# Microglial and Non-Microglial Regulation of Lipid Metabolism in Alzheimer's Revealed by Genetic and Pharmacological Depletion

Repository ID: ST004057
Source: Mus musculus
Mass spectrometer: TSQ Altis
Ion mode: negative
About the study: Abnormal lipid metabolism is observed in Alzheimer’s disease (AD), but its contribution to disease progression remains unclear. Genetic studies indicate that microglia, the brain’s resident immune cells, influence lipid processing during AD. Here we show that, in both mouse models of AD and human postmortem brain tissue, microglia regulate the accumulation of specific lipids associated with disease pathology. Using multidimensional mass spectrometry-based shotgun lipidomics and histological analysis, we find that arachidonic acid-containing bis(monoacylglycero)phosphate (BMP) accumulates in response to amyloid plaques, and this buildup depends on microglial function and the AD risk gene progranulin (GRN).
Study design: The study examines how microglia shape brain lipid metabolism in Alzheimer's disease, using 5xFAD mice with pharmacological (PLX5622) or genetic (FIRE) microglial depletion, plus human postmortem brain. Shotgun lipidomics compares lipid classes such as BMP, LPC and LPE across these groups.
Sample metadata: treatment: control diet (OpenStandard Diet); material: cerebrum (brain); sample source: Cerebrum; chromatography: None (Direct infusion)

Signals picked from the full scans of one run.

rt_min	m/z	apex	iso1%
0.14	999.3	7.9e4	-
0.14	589.0	7.3e4	-
0.14	959.2	7.1e4	-
0.14	584.3	6.6e4	-
0.14	971.7	6.0e4	-
0.15	524.8	1.5e5	-
0.15	918.7	1.0e5	-
0.15	925.9	1.0e5	-
0.15	667.6	1.0e5	-
0.15	711.2	9.9e4	-
0.15	759.2	9.6e4	-
0.15	922.8	9.5e4	-
0.15	570.4	8.4e4	-
0.15	518.5	8.2e4	-
0.15	930.7	7.8e4	-
0.15	947.5	7.7e4	-
0.16	742.9	1.5e5	-
0.16	868.6	1.3e5	-
0.16	680.7	1.3e5	-
0.16	586.0	1.2e5	-
0.16	628.6	1.2e5	-
0.16	609.6	1.1e5	-
0.16	858.8	1.1e5	-
0.16	916.7	9.4e4	-
0.16	654.0	8.9e4	-
0.16	914.9	8.8e4	-
0.16	688.2	8.1e4	-
0.17	629.2	1.2e5	-
0.17	803.6	1.2e5	-
0.17	851.6	1.1e5	-
0.17	801.2	1.1e5	-
0.17	802.0	9.6e4	-
0.17	551.3	9.4e4	-
0.17	906.1	9.3e4	-
0.17	877.5	9.3e4	-
0.17	986.8	7.0e4	-
0.17	552.2	6.4e4	-
0.18	719.6	1.3e5	-
0.18	526.7	1.2e5	-
0.18	872.6	1.1e5	-
0.18	691.0	1.1e5	-
0.18	661.5	1.0e5	-
0.18	518.9	9.9e4	-
0.18	573.8	9.4e4	-
0.18	718.1	9.3e4	-
0.18	978.8	8.8e4	62
0.18	958.8	8.6e4	-
0.18	921.4	8.3e4	-
0.18	632.3	7.6e4	-
0.18	936.5	7.3e4	-
0.18	901.9	6.6e4	-
0.18	961.2	4.4e4	-
0.18	844.9	2.5e5	-
0.18	818.6	2.1e5	-
0.18	666.8	1.0e5	-
0.18	652.7	9.9e4	-
0.18	811.3	9.6e4	-
0.18	946.8	9.4e4	-
0.18	983.8	9.4e4	-
0.18	631.7	9.1e4	-
0.18	522.3	8.4e4	-
0.18	929.4	7.8e4	-
0.18	570.0	7.7e4	-
0.18	982.1	7.3e4	-
0.18	556.1	7.3e4	-
0.18	614.2	6.4e4	-
0.18	950.2	6.1e4	-
0.18	921.8	5.8e4	-
0.18	896.1	5.4e4	-
0.19	572.9	1.5e5	-
0.19	674.4	1.5e5	-
0.19	919.9	1.3e5	-
0.19	524.3	1.2e5	-
0.19	579.0	1.2e5	-
0.19	547.6	1.2e5	-
0.19	854.4	1.1e5	-
0.19	833.2	1.1e5	-
0.19	856.6	1.1e5	-
0.19	506.5	1.1e5	-
0.19	956.3	1.0e5	81
0.19	528.8	9.5e4	-
0.19	871.5	8.9e4	-
0.19	911.7	8.4e4	-
0.19	635.9	8.4e4	-
0.19	953.1	8.4e4	-
0.19	896.8	8.1e4	-
0.19	583.6	7.4e4	-
0.19	915.9	7.3e4	-
0.19	898.2	7.3e4	-
0.19	985.8	7.2e4	-
0.19	500.3	6.2e4	-
0.19	998.5	5.8e4	-
0.20	539.3	1.9e5	-
0.20	537.3	1.6e5	-
0.20	785.6	1.4e5	-
0.20	842.3	1.2e5	-
0.20	653.4	1.2e5	-
0.20	675.8	1.1e5	-
0.20	624.9	9.9e4	-
0.20	617.5	9.7e4	-
